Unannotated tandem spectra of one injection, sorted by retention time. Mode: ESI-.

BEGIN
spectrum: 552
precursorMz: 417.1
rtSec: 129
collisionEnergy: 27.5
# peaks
x=207.3 y=95
x=208.0 y=1000
END

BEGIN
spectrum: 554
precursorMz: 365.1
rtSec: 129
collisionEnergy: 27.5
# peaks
x=203.1 y=207
x=275.0 y=1000
x=305.1 y=87
x=317.1 y=309
END

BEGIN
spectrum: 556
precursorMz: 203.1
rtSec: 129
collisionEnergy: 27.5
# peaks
x=116.0 y=285
x=142.1 y=120
x=159.0 y=1000
x=186.0 y=103
END

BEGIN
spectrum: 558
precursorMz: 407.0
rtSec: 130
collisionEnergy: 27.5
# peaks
x=203.2 y=1000
END

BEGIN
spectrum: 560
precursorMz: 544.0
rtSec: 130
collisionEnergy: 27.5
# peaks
x=203.0 y=1000
END

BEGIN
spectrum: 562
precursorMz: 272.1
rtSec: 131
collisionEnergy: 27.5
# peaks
x=153.1 y=94
x=190.1 y=98
x=192.0 y=1000
x=193.0 y=77
x=210.1 y=70
x=254.1 y=230
END

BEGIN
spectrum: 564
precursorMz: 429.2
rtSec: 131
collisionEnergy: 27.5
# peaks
x=203.0 y=226
x=225.0 y=1000
x=226.1 y=77
x=265.2 y=94
x=266.2 y=156
x=298.1 y=50
x=339.1 y=117
x=369.2 y=50
END

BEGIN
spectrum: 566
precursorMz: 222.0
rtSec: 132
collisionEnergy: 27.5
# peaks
x=178.2 y=1000
END

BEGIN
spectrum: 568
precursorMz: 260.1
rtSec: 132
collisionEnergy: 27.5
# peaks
x=87.0 y=46
x=116.1 y=52
x=131.0 y=1000
x=137.1 y=62
x=178.0 y=115
x=179.1 y=246
x=186.0 y=57
x=203.1 y=987
x=204.1 y=63
x=216.0 y=661
x=217.0 y=81
x=241.1 y=52
END

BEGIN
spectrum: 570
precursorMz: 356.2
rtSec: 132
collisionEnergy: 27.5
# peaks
x=194.0 y=1000
END

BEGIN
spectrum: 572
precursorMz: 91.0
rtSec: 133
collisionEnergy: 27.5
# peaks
x=59.0 y=52
x=71.0 y=88
x=89.0 y=47
x=90.9 y=1000
END

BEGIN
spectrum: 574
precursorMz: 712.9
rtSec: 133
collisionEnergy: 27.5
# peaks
x=355.5 y=206
x=356.2 y=1000
x=694.3 y=45
x=704.3 y=72
END

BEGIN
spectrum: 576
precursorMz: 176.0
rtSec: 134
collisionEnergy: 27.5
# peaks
x=87.0 y=8
x=113.0 y=9
x=114.1 y=11
x=115.0 y=12
x=116.9 y=12
x=131.7 y=14
x=133.0 y=18
x=146.9 y=13
x=148.1 y=144
x=149.0 y=26
x=157.0 y=43
x=158.9 y=17
x=159.8 y=9
x=176.0 y=1000
END

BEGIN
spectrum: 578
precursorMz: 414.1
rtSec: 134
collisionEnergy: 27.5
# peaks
x=190.1 y=72
x=396.3 y=251
x=397.1 y=1000
x=398.1 y=72
END

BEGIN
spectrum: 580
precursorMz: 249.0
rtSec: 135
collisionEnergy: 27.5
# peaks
x=131.0 y=1000
x=174.0 y=89
END

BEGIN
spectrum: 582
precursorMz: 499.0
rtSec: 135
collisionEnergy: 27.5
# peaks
x=249.2 y=1000
END

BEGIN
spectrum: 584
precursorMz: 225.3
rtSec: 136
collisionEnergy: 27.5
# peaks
x=81.0 y=127
x=83.0 y=1000
x=84.0 y=41
x=125.0 y=63
x=143.1 y=214
x=207.1 y=543
x=208.1 y=65
END

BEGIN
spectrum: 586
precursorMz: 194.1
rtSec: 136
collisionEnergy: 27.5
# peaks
x=122.9 y=1000
x=124.0 y=57
x=135.0 y=232
x=194.1 y=824
END

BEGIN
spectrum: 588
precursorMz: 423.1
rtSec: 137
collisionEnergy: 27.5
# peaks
x=217.0 y=1000
x=218.1 y=76
x=261.0 y=61
x=379.1 y=356
END

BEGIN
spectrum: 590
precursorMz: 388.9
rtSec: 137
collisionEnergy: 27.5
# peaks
x=194.0 y=1000
END

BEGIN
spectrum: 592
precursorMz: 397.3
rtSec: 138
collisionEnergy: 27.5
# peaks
x=324.3 y=195
x=325.1 y=1000
x=326.1 y=257
x=378.2 y=68
x=397.3 y=256
END

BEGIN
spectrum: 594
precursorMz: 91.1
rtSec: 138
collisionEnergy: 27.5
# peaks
x=59.0 y=49
x=70.9 y=68
x=89.0 y=24
x=90.8 y=1000
END

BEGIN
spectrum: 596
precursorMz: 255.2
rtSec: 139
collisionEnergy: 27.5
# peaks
x=96.9 y=228
x=113.2 y=42
x=137.0 y=41
x=162.1 y=56
x=182.0 y=321
x=183.0 y=117
x=184.0 y=78
x=190.6 y=83
x=192.1 y=74
x=193.2 y=211
x=194.2 y=123
x=210.4 y=46
x=211.3 y=293
x=212.1 y=291
x=213.0 y=45
x=218.1 y=253
x=223.2 y=60
x=233.0 y=1000
x=233.7 y=623
x=236.2 y=105
x=237.2 y=395
x=238.1 y=165
x=255.3 y=461
END

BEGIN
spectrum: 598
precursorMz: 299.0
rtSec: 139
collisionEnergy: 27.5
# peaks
x=161.9 y=1000
x=280.0 y=54
END

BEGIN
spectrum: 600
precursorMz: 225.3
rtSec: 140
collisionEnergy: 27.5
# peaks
x=80.9 y=175
x=83.0 y=1000
x=125.0 y=120
x=143.0 y=317
x=143.9 y=43
x=181.0 y=43
x=207.1 y=661
x=208.1 y=96
x=209.0 y=126
END

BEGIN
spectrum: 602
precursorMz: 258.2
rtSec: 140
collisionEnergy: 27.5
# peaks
x=73.9 y=181
x=121.1 y=106
x=126.1 y=135
x=138.1 y=48
x=145.1 y=163
x=170.0 y=266
x=171.3 y=49
x=178.1 y=124
x=198.9 y=1000
x=212.2 y=166
x=214.1 y=100
x=215.1 y=51
x=222.3 y=44
x=223.3 y=45
x=239.1 y=124
x=240.1 y=740
x=241.1 y=136
END

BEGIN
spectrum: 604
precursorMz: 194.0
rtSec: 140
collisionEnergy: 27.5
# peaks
x=122.9 y=1000
x=124.1 y=78
x=135.0 y=230
x=194.1 y=555
END

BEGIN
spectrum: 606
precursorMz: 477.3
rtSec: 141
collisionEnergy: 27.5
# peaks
x=377.2 y=1000
x=378.1 y=150
END

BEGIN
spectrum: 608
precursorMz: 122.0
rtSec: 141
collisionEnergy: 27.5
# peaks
x=77.0 y=11
x=78.0 y=108
x=121.9 y=1000
END

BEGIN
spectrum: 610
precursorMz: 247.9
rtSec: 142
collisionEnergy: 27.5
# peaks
x=134.0 y=98
x=204.0 y=1000
END

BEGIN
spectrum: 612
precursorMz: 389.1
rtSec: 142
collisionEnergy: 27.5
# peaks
x=233.1 y=296
x=234.1 y=42
x=245.1 y=62
x=263.0 y=252
x=264.1 y=40
x=265.1 y=87
x=277.1 y=141
x=289.1 y=104
x=307.1 y=784
x=308.2 y=154
x=309.1 y=1000
x=310.1 y=163
x=374.1 y=57
END

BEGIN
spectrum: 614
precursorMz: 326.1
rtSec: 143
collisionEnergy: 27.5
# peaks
x=205.9 y=253
x=282.0 y=1000
x=283.1 y=104
END

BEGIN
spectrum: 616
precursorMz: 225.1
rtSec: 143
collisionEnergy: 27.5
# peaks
x=80.9 y=199
x=83.0 y=1000
x=125.0 y=61
x=143.0 y=172
x=192.2 y=53
x=207.1 y=532
x=208.1 y=58
END

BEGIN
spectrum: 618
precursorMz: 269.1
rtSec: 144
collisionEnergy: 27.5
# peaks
x=131.0 y=394
x=181.1 y=41
x=194.1 y=130
x=207.1 y=79
x=225.2 y=377
x=241.0 y=59
x=251.0 y=1000
x=255.1 y=83
END

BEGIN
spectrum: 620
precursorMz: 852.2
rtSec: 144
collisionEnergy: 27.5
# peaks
x=272.1 y=398
x=497.1 y=57
x=499.1 y=1000
x=500.1 y=178
x=579.1 y=199
x=580.0 y=48
x=820.2 y=106
x=821.2 y=42
x=833.0 y=56
x=834.0 y=163
x=835.3 y=55
x=841.9 y=57
END

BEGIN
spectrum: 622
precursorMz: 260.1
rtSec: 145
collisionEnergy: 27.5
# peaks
x=131.0 y=1000
END

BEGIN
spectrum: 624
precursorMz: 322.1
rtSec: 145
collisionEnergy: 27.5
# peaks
x=159.9 y=1000
x=161.0 y=78
END

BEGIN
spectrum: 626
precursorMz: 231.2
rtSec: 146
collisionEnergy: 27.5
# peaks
x=74.0 y=866
x=156.0 y=1000
x=157.1 y=71
x=187.0 y=60
x=188.0 y=86
END

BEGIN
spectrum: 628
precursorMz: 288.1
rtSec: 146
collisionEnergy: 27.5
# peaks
x=131.0 y=949
x=213.0 y=779
x=214.1 y=140
x=243.1 y=45
x=244.1 y=1000
x=245.1 y=241
x=269.1 y=47
x=270.2 y=111
x=271.1 y=41
END

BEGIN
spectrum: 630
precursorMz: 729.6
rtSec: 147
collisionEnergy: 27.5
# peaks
x=486.5 y=168
x=496.2 y=409
x=497.3 y=753
x=498.4 y=288
x=500.1 y=203
x=504.0 y=168
x=506.2 y=244
x=507.4 y=417
x=521.0 y=313
x=536.5 y=150
x=537.2 y=358
x=539.4 y=282
x=594.7 y=219
x=608.4 y=419
x=612.3 y=218
x=613.2 y=276
x=613.8 y=509
x=624.5 y=287
x=626.5 y=508
x=627.2 y=240
x=630.7 y=201
x=640.4 y=182
x=667.8 y=260
x=668.9 y=147
x=670.1 y=257
x=683.0 y=205
x=684.1 y=534
x=685.0 y=523
x=700.4 y=156
x=707.0 y=232
x=710.1 y=620
x=711.0 y=981
x=712.2 y=1000
x=713.4 y=182
x=718.1 y=438
x=729.6 y=199
END

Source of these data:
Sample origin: Rattus norvegicus
MS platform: Thermo Q Exactive Orbitrap
Run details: material: brain tissue; method: negative mode, reversed phase C18-PFP; chromatography: Reversed phase; ACE Excel 2 C18-PFP (100 x 2.1mm, 2um)
Study: Cocaine administration and withdrawal
